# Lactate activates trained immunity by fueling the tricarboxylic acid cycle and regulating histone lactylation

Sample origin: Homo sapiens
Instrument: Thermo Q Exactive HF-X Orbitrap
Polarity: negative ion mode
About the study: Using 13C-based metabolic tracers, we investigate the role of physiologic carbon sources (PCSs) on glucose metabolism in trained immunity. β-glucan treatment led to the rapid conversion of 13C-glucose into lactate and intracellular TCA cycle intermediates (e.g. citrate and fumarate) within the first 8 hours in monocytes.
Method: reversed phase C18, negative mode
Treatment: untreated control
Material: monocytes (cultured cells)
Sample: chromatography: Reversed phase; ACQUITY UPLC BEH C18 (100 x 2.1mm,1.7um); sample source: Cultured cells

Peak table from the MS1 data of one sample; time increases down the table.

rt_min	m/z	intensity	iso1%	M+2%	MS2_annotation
7.32	172.9584	6.9e4	-	-
7.35	160.8426	8.1e4	-	-
7.37	305.0825	2.1e5	20	2
7.37	160.8426	7.4e4	-	-
7.38	160.8425	8.0e4	-	-
7.39	174.9566	7.6e4	-	-
7.39	172.9584	7.1e4	-	-
7.40	162.8396	7.5e4	-	-
7.42	329.2340	2.2e5	18	1
7.42	244.1016	6.3e4	12	-
7.44	293.1762	1.2e7	19	1
7.44	236.1058	9.7e5	14	1
7.44	221.1551	5.7e5	15	1
7.44	329.1531	3.9e5	19	32
7.44	220.1469	9.1e4	-	-
7.45	361.1640	5.5e5	19	2
7.45	378.1542	2.3e5	17	-
7.45	356.1723	2.2e5	18	2
7.45	351.1352	9.6e4	18	31
7.46	353.2341	1.1e5	-	-
7.50	239.1293	1.9e5	14	-	C13H19O4-
7.53	174.9566	6.8e4	-	-
7.54	172.9584	8.3e4	-	-
7.61	351.2185	2.7e5	22	2	C20H31O5-
7.61	309.1714	1.1e5	19	-	C17H25O5-
7.66	338.1980	2.2e6	20	2	C18H28NO5-
7.66	328.1693	5.7e5	18	31
7.66	235.1218	3.0e5	14	-
7.66	221.1551	2.6e5	14	-	C14H21O2-
7.66	294.1797	1.6e5	6	-
7.66	301.1216	1.6e5	15	-
7.66	355.1882	1.6e5	18	-
7.66	292.1924	7.6e4	17	-
7.70	239.0601	3.9e5	6	10	C8H15O6S-
7.70	223.0288	1.2e5	6	11
7.73	213.1501	4.1e5	13	-	C12H21O3-
7.75	282.1174	5.9e4	17	6
7.78	377.2343	3.9e5	23	-	C22H33O5-
7.78	375.2186	2.3e5	23	1	C22H31O5-
7.78	343.2498	1.2e5	19	-
